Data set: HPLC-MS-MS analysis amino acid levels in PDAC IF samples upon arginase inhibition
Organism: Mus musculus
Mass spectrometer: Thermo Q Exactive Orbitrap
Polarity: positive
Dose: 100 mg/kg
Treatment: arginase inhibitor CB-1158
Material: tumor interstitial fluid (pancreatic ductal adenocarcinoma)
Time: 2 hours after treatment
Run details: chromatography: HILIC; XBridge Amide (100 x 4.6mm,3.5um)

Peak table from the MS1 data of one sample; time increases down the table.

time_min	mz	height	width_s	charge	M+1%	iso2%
8.97	260.0526	2.7e5	7	-	-	-
8.97	121.0872	2.4e5	16	-	-	-
8.97	96.9271	2.2e5	6	-	-	-
8.97	237.9874	2.2e5	7	-	-	-
8.97	390.0682	2.0e5	9	-	-	-
8.97	441.0552	1.9e5	6	-	-	-
8.97	154.9546	1.9e5	17	-	-	-
8.97	116.0296	1.6e5	12	-	-	-
8.97	216.9648	1.6e5	9	-	-	-
8.97	472.0868	1.5e5	7	-	-	-
8.97	231.9381	1.4e5	7	-	-	-
8.97	298.0082	1.3e5	9	-	-	-
8.97	87.0552	1.3e5	12	-	-	-
8.97	276.1913	1.1e5	12	-	-	-
8.97	260.9438	8.7e4	9	-	-	-
8.97	92.0463	8.5e4	7	-	-	-
8.99	201.9333	5.6e5	7	-	-	-
8.99	433.0346	7.8e4	6	-	-	-
8.99	160.1446	7.7e4	6	-	-	-
8.99	188.9112	7.7e4	7	-	-	-
9.02	386.0252	8.6e5	16	-	-	-
9.02	136.9334	6.9e5	19	-	-	-
9.02	182.1165	6.6e5	11	-	-	-
9.02	139.0153	5.2e5	9	-	-	-
9.02	220.0722	4.4e5	13	-	-	-
9.02	320.9644	3.5e5	11	-	-	-
9.02	163.0895	3.5e5	13	-	-	-
9.02	437.1432	3.2e5	7	-	-	-
9.02	282.0501	3.1e5	7	-	-	-
9.02	345.8886	2.7e5	13	-	-	-
9.02	389.9510	2.6e5	9	-	-	-
9.02	177.0879	2.2e5	17	-	-	-
9.02	361.2312	2.1e5	9	-	-	-
9.02	249.9102	1.9e5	11	-	-	-
9.02	418.9411	1.6e5	11	-	-	-
9.02	307.9330	1.6e5	9	-	-	-
9.02	205.1195	1.6e5	11	-	-	-
9.02	330.9634	1.3e5	9	-	-	-
9.02	465.9789	1.3e5	6	-	-	-
9.02	347.8867	8.8e4	9	-	-	-
9.02	113.0707	7.9e4	19	-	-	-
9.02	266.1514	7.3e4	9	-	-	-
9.02	163.1325	7.1e4	12	-	-	-
9.02	332.9606	7.0e4	7	-	-	-
9.04	279.9381	6.6e5	10	-	-	-
9.04	283.9451	5.7e5	10	-	-	-
9.04	117.0842	5.4e5	13	-	-	-
9.04	306.9488	4.7e5	10	-	-	-
9.04	256.0278	4.7e5	11	-	-	-
9.04	187.9664	4.2e5	11	-	-	-
9.04	423.9811	4.1e5	14	-	-	-
9.04	475.0990	3.7e5	9	-	-	-
9.04	205.0816	3.0e5	13	-	-	-
9.04	252.9227	2.8e5	9	-	-	-
9.04	294.9869	2.7e5	9	-	-	-
9.04	234.9286	2.7e5	6	-	-	-
9.04	237.9784	2.2e5	19	-	-	-
9.04	152.0219	2.0e5	29	-	-	-
9.04	356.9876	1.9e5	10	-	-	-
9.04	258.0278	1.9e5	11	-	-	-
9.04	308.1170	1.5e5	20	-	-	-
9.04	136.9277	1.5e5	16	-	-	-
9.04	404.0358	1.4e5	9	-	-	-
9.04	77.9262	1.4e5	7	-	-	-
9.04	129.0676	7.6e4	9	-	-	-
9.06	74.0785	7.6e5	16	-	-	-
9.06	404.9255	1.5e5	7	-	-	-
9.09	138.9192	3.1e5	14	-	-	-
9.09	173.0208	2.9e5	13	-	-	-
9.09	381.9218	2.7e5	7	-	-	-
9.09	349.9908	2.1e5	7	-	-	-
9.09	138.9321	1.9e5	7	-	-	-
9.09	285.9432	1.4e5	10	-	-	-
9.09	454.9639	1.3e5	6	-	-	-
9.11	372.8284	6.5e5	7	-	-	-
9.11	196.9609	6.3e5	11	-	-	-
9.11	286.8880	6.1e5	9	-	-	-
9.11	334.8730	5.7e5	7	-	-	-
9.11	357.0056	5.5e5	10	-	-	-
9.11	381.0784	5.4e5	11	-	-	-
9.11	264.9274	5.4e5	11	-	-	-
9.11	246.9168	4.9e5	10	-	-	-
9.11	434.8661	4.9e5	7	-	-	-
9.11	294.9287	4.7e5	14	-	-	-
9.11	416.8547	4.1e5	7	-	-	-
9.11	292.8820	4.0e5	10	-	-	-
9.11	96.9276	4.0e5	11	-	-	-
9.11	377.9146	3.9e5	9	-	-	-
9.11	454.9830	3.6e5	9	-	-	-
9.11	338.9759	3.5e5	11	-	-	-
9.11	362.9040	3.3e5	9	-	-	-
9.11	222.8993	3.2e5	11	-	-	-
9.11	406.8257	3.0e5	7	-	-	-
9.11	374.8264	2.8e5	6	-	-	-
9.11	392.9055	2.7e5	10	-	-	-
9.11	124.9225	2.7e5	16	-	-	-
9.11	384.8645	2.6e5	6	-	-	-
9.11	284.8725	2.6e5	7	-	-	-
9.11	329.9648	2.4e5	11	-	-	-
9.11	360.1488	2.2e5	11	-	-	-
9.11	77.9263	2.2e5	10	-	-	-
9.11	242.9975	1.9e5	13	-	-	-
9.11	248.8960	1.8e5	13	-	-	-
9.11	250.9303	1.8e5	10	-	-	-
9.11	475.8918	1.6e5	6	-	-	-
9.11	276.1186	1.6e5	10	-	-	-
9.11	233.9865	1.6e5	10	-	-	-
9.11	432.8505	1.6e5	6	-	-	-
9.11	461.9365	1.5e5	7	-	-	-
9.11	288.8861	1.5e5	7	-	-	-
9.11	266.9253	1.4e5	7	-	-	-
9.11	236.9024	1.4e5	6	-	-	-
9.11	436.9528	1.4e5	7	-	-	-
9.11	263.9432	1.4e5	9	-	-	-
9.11	167.9646	1.3e5	13	-	-	-
9.11	243.0373	1.2e5	7	-	-	-
9.11	246.0037	1.2e5	9	-	-	-
9.11	280.9932	1.2e5	7	-	-	-
9.11	212.8514	1.2e5	7	-	-	-
9.11	427.9413	1.2e5	7	-	-	-
9.11	418.8527	1.1e5	6	-	-	-
9.11	479.8988	1.1e5	7	-	-	-
9.11	257.9325	1.0e5	7	-	-	-
9.11	298.0520	9.7e4	6	-	-	-
9.11	198.9591	9.3e4	7	-	-	-
9.11	274.8519	8.3e4	6	-	-	-
9.14	310.8466	6.2e5	10	-	-	-
9.14	320.8757	5.5e5	9	-	-	-
9.14	210.8724	5.4e5	10	-	-	-
9.14	437.0105	4.2e5	7	-	-	-
9.14	208.0133	2.7e5	11	-	-	-
9.14	212.8698	2.2e5	9	-	-	-
9.14	138.9327	2.2e5	14	-	-	-
9.14	419.0344	2.1e5	6	-	-	-
9.14	408.8231	2.0e5	7	-	-	-
9.14	306.9377	1.7e5	9	-	-	-
9.14	98.0001	1.6e5	23	-	-	-
9.14	312.8444	1.5e5	7	-	-	-
9.14	196.9522	1.5e5	14	-	-	-
9.14	245.1146	1.5e5	26	-	-	-
9.14	278.8617	1.3e5	7	-	-	-
9.14	236.0404	1.2e5	11	-	-	-
9.14	205.9614	1.1e5	11	-	-	-
9.14	180.9661	9.6e4	11	-	-	-
9.14	184.8855	8.0e4	6	-	-	-
9.16	339.0335	6.5e5	7	-	-	-
9.16	294.8727	5.1e5	7	-	-	-
9.16	207.0139	4.9e5	9	-	-	-
9.16	280.0913	4.7e5	7	-	-	-
9.16	356.8545	4.3e5	9	-	-	-
9.16	165.9875	3.4e5	10	-	-	-
9.16	136.9479	3.3e5	11	-	-	-
9.16	116.8907	2.9e5	13	-	-	-
9.16	169.9944	2.7e5	10	-	-	-
9.16	346.9299	2.5e5	9	-	-	-
9.16	193.9978	2.4e5	13	-	-	-
9.16	136.9571	2.1e5	13	-	-	-
9.16	192.9982	2.1e5	9	-	-	-
9.16	191.9820	2.0e5	14	-	-	-
9.16	169.9735	1.9e5	13	-	-	-
9.16	194.8986	1.8e5	7	-	-	-
9.16	276.9080	1.8e5	7	-	-	-
9.16	79.9921	1.7e5	14	-	-	-
9.16	267.9713	1.3e5	9	-	-	-
9.16	263.9642	1.3e5	10	-	-	-
9.16	139.9145	1.2e5	13	-	-	-
9.16	243.0553	1.2e5	14	-	-	-
9.18	320.9153	5.8e5	9	-	-	-
9.18	225.0254	4.3e5	11	-	-	-
9.18	216.0143	3.9e5	7	-	-	-
9.18	136.9319	3.5e5	20	-	-	-
9.18	400.8809	3.4e5	7	-	-	-
9.18	418.8923	3.4e5	7	-	-	-
9.18	136.9215	3.0e5	7	-	-	-
9.18	421.0368	2.8e5	6	-	-	-
9.18	304.9017	2.8e5	9	-	-	-
9.18	323.0598	2.6e5	9	-	-	-
9.18	137.0002	2.6e5	11	-	-	-
9.18	318.8988	2.0e5	10	-	-	-
9.18	182.8879	1.8e5	13	-	-	-
9.18	268.8987	1.7e5	7	-	-	-
9.18	376.9309	1.4e5	9	-	-	-
9.18	323.0020	1.2e5	9	-	-	-
9.18	121.0156	1.1e5	13	-	-	-
9.18	198.0845	1.1e5	6	-	-	-
9.18	376.8754	1.0e5	6	-	-	-
9.21	204.9272	8.1e5	9	-	-	-
9.21	340.8806	6.8e5	6	-	-	-
9.21	463.0816	6.3e5	7	-	-	-
9.21	78.9556	6.0e5	11	-	-	-
9.21	232.9583	5.9e5	9	-	-	-
9.21	384.9068	4.6e5	7	-	-	-
9.21	222.9392	3.8e5	10	-	-	-
9.21	270.9143	3.5e5	9	-	-	-
9.21	330.9562	3.4e5	7	-	-	-
9.21	365.1044	3.4e5	7	-	-	-
9.21	248.9534	3.4e5	9	-	-	-
9.21	162.8991	3.3e5	9	-	-	-
9.21	230.9428	2.8e5	10	-	-	-
9.21	422.8833	2.7e5	7	-	-	-
9.21	374.8781	2.7e5	6	-	-	-
9.21	254.9404	2.6e5	10	-	-	-
9.21	178.0586	2.4e5	20	-	-	-
9.21	482.8843	2.1e5	7	-	-	-
9.21	302.9261	1.9e5	6	-	-	-
9.21	278.9549	1.8e5	10	-	-	-
9.21	290.9637	1.5e5	13	-	-	-
9.21	86.9085	1.5e5	24	-	-	-
9.21	370.0513	1.3e5	6	-	-	-
9.21	342.8786	1.3e5	6	-	-	-
9.21	194.9664	9.9e4	7	-	-	-
9.21	408.0073	9.4e4	6	-	-	-
9.23	324.9068	7.3e5	9	-	-	-
9.23	276.9011	6.1e5	10	-	-	-
9.23	84.9111	4.0e5	24	-	-	-
9.23	106.9504	3.9e5	13	-	-	-
9.23	225.0831	3.7e5	20	-	-	-
9.23	187.0696	3.4e5	16	-	-	-
9.23	466.9102	3.2e5	6	-	-	-
9.23	278.8987	2.8e5	9	-	-	-
9.23	447.1074	2.7e5	10	-	-	-
9.23	304.9417	2.7e5	10	-	-	-
9.23	98.9186	2.6e5	13	-	-	-
9.23	202.9555	2.1e5	11	-	-	-
9.23	360.9013	1.6e5	9	-	-	-
9.23	288.9281	1.6e5	9	-	-	-
9.23	152.9746	1.5e5	7	-	-	-
9.23	163.9905	1.5e5	13	-	-	-
9.23	154.0205	1.4e5	16	-	-	-
9.23	178.0238	1.4e5	9	-	-	-
9.23	405.0626	1.3e5	7	-	-	-
9.23	75.2352	1.2e5	6	-	-	-
9.23	146.9253	1.2e5	10	-	-	-
9.23	192.0394	1.1e5	10	-	-	-
9.23	442.9608	8.9e4	9	-	-	-
9.23	494.9613	6.9e4	6	-	-	-
9.26	368.9331	5.5e5	10	-	-	-
9.26	314.9823	5.4e5	16	-	-	-
9.26	149.9926	4.3e5	10	-	-	-
9.26	406.9096	3.8e5	9	-	-	-
9.26	450.9361	3.7e5	9	-	-	-
9.26	358.9040	3.2e5	9	-	-	-
9.26	488.9127	2.2e5	6	-	-	-
9.26	122.9453	2.2e5	7	-	-	-
9.26	178.9248	1.9e5	13	-	-	-
9.26	360.9572	1.6e5	13	-	-	-
9.26	148.0844	1.0e5	13	-	-	-
9.26	176.0083	9.7e4	9	-	-	-
9.26	177.0246	7.4e4	9	-	-	-
9.28	284.9883	8.1e5	17	-	-	-
9.28	188.9532	7.6e5	13	-	-	-
9.28	232.9796	4.3e5	11	-	-	-
9.28	342.9299	4.2e5	17	-	-	-
9.28	440.9069	3.2e5	10	-	-	-
9.28	216.9845	3.2e5	13	-	-	-
9.28	286.9517	2.4e5	13	-	-	-
9.28	71.2418	2.2e5	19	-	-	-
9.28	344.9277	1.9e5	19	-	-	-
9.28	150.0136	1.7e5	10	-	-	-
9.28	478.9883	1.6e5	11	-	-	-
9.28	369.0055	1.2e5	7	-	-	-
9.28	307.0283	1.2e5	10	-	-	-
9.28	284.7945	1.1e5	10	-	-	-
9.28	392.0329	8.0e4	7	-	-	-
9.30	390.9358	6.1e5	13	-	-	-
9.30	265.1115	3.1e5	23	-	-	-
9.30	320.9688	1.8e5	11	-	-	-
9.30	455.0594	9.5e4	13	-	-	-
9.30	243.9954	8.7e4	7	-	-	-
9.33	434.9618	6.9e5	16	-	-	-
9.33	209.0515	3.7e5	18	-	-	-
9.33	424.9330	3.7e5	14	-	-	-
9.33	262.9250	3.7e5	11	-	-	-
9.33	180.8941	2.2e5	11	-	-	-
9.33	396.9850	2.1e5	19	-	-	-
9.33	174.0137	1.6e5	9	-	-	-
9.33	336.9432	1.3e5	9	-	-	-
9.35	296.0653	8.3e5	6	-	-	-
9.35	202.9784	4.5e5	17	-	-	-
9.35	105.0041	3.5e5	7	-	-	-
9.35	200.0680	3.1e5	10	-	-	-
9.35	200.0405	2.9e5	20	-	-	-
9.35	160.0342	2.5e5	55	-	-	-
9.35	104.9789	2.4e5	16	-	-	-
9.35	291.0542	1.7e5	23	-	-	-
9.35	373.0568	1.5e5	27	-	-	-
9.35	262.8976	1.4e5	7	-	-	-
9.35	203.0021	1.1e5	13	-	-	-
9.37	134.0186	6.7e5	56	-	-	-
9.37	164.9203	5.7e5	11	-	-	-
9.37	246.9232	4.0e5	11	-	-	-
9.37	136.0480	2.7e5	55	-	-	-
9.37	328.9261	2.6e5	10	-	-	-
9.37	410.9288	2.6e5	9	-	-	-
9.37	142.9383	1.9e5	11	-	-	-
9.37	238.9663	1.9e5	27	-	-	-
9.37	492.9310	1.3e5	10	-	-	-
9.37	202.0061	1.1e5	17	-	-	-
9.40	284.0091	2.0e5	23	-	-	-
9.40	402.9723	1.1e5	11	-	-	-
9.40	183.9647	1.0e5	10	-	-	-
9.40	203.0745	9.0e4	13	-	-	-
9.42	187.0232	4.7e5	34	-	-	-
9.42	269.0217	4.6e5	49	-	-	-
9.42	269.0486	3.9e5	11	-	-	-
9.42	463.0141	3.8e5	42	-	-	-
9.42	186.9681	3.0e5	57	-	-	-
9.42	268.8322	2.9e5	14	-	-	-
9.42	268.9515	2.4e5	37	-	-	-
9.42	188.1894	1.7e5	10	-	-	-
9.42	266.9588	1.5e5	28	-	-	-
9.42	185.8109	1.3e5	10	-	-	-
9.44	381.0115	5.5e5	48	-	-	-
9.44	120.0031	3.6e5	42	-	-	-
9.44	162.0499	2.9e5	48	-	-	-
9.44	105.0457	2.6e5	47	-	-	-
9.44	216.0219	1.9e5	52	-	-	-
9.44	274.9898	1.8e5	23	-	-	-
9.44	351.2436	1.5e5	37	-	-	-
9.44	426.9309	1.1e5	14	-	-	-
9.44	378.9750	9.7e4	14	-	-	-
9.47	162.9506	8.1e5	59	-	-	-
9.47	67.2484	5.3e5	24	-	-	-
9.47	298.0242	2.8e5	39	-	-	-
9.47	164.9478	2.7e5	58	-	-	-
9.47	87.7489	2.7e5	49	-	-	-
9.47	228.9830	2.3e5	21	-	-	-
9.47	285.0551	2.1e5	10	-	-	-
9.47	176.0291	1.7e5	27	-	-	-
9.47	183.0827	1.5e5	37	-	-	-
9.47	190.0022	1.3e5	34	-	-	-
9.47	326.0556	1.2e5	14	-	-	-
9.47	111.0914	1.2e5	11	-	-	-
9.47	76.4785	6.0e4	7	-	-	-
9.49	65.0129	3.9e5	52	-	-	-
9.49	75.0569	2.4e5	13	-	-	-
9.49	229.1406	2.2e5	54	-	-	-
9.49	76.4791	9.2e4	13	-	-	-
9.52	106.0391	2.7e5	57	-	-	-
9.52	469.3266	1.1e5	17	-	-	-
9.54	105.0000	2.1e5	32	-	-	-
9.56	186.9787	3.7e5	34	-	-	-
9.56	268.8357	3.4e5	38	-	-	-
9.56	186.9733	2.2e5	14	-	-	-
9.56	350.9273	1.3e5	11	-	-	-
9.56	271.9725	1.2e5	11	-	-	-
9.56	173.9833	9.9e4	8	-	-	-
9.59	490.9621	5.5e5	54	-	-	-
9.59	187.0886	5.1e5	34	-	-	-
9.59	105.0316	5.0e5	18	-	-	-
9.59	255.9861	4.0e5	42	-	-	-
9.59	328.9531	3.8e5	54	-	-	-
9.59	108.2496	1.8e5	51	-	-	-
9.59	350.7557	1.5e5	8	-	-	-
9.59	104.9132	7.9e4	21	-	-	-
9.61	186.9813	6.4e5	24	-	-	-
9.61	433.0344	5.9e5	49	-	-	-
9.61	268.9475	3.8e5	13	-	-	-
9.61	269.0520	3.0e5	11	-	-	-
9.61	354.0081	2.1e5	32	-	-	-
9.61	188.1890	1.4e5	16	-	-	-
9.61	185.8113	1.3e5	35	-	-	-
9.61	105.4942	1.3e5	44	-	-	-
9.61	271.0607	1.1e5	10	-	-	-
9.61	62.4864	1.1e5	41	-	-	-
9.61	178.9926	9.5e4	30	-	-	-
9.63	351.0183	8.4e5	51	-	-	-
9.63	433.0274	5.2e5	30	-	-	-
9.63	176.0657	2.9e5	58	-	-	-
9.63	206.0395	2.4e5	25	-	-	-
9.63	123.0027	2.0e5	25	-	-	-
9.63	121.9743	1.9e5	73	-	-	-
9.63	153.0633	7.2e4	18	-	-	-
9.66	132.0030	2.9e5	35	-	-	-
9.66	75.0570	2.8e5	14	-	-	-
9.66	145.9534	9.4e4	41	-	-	-
9.68	86.0599	6.8e4	16	-	-	-
9.70	62.9818	5.2e5	18	-	-	-
9.70	104.9979	4.1e5	49	-	-	-
9.70	269.1638	3.5e5	27	-	-	-
9.70	187.0641	1.7e5	48	-	-	-
9.70	105.0123	1.2e5	25	-	-	-
9.70	104.4935	1.0e5	39	-	-	-
9.70	132.0653	7.2e4	13	-	-	-
9.73	89.9680	8.3e4	28	-	-	-
9.73	84.0443	7.7e4	20	-	-	-
9.75	269.0258	3.6e5	10	-	-	-
9.75	78.0313	2.5e5	48	-	-	-
9.75	271.0680	1.2e5	15	-	-	-
9.75	97.0760	7.3e4	22	-	-	-
9.77	268.9435	2.0e5	20	-	-	-
9.77	245.9575	1.5e5	45	-	-	-
9.77	268.8771	1.2e5	18	-	-	-
9.77	380.0275	9.4e4	15	-	-	-
9.77	100.1120	7.9e4	13	-	-	-
9.77	76.4789	5.7e4	10	-	-	-
9.80	408.9591	8.5e5	54	-	-	-
9.80	268.9785	7.9e5	51	-	-	-
9.80	186.9005	4.1e5	35	-	-	-
9.80	186.9713	2.6e5	8	-	-	-
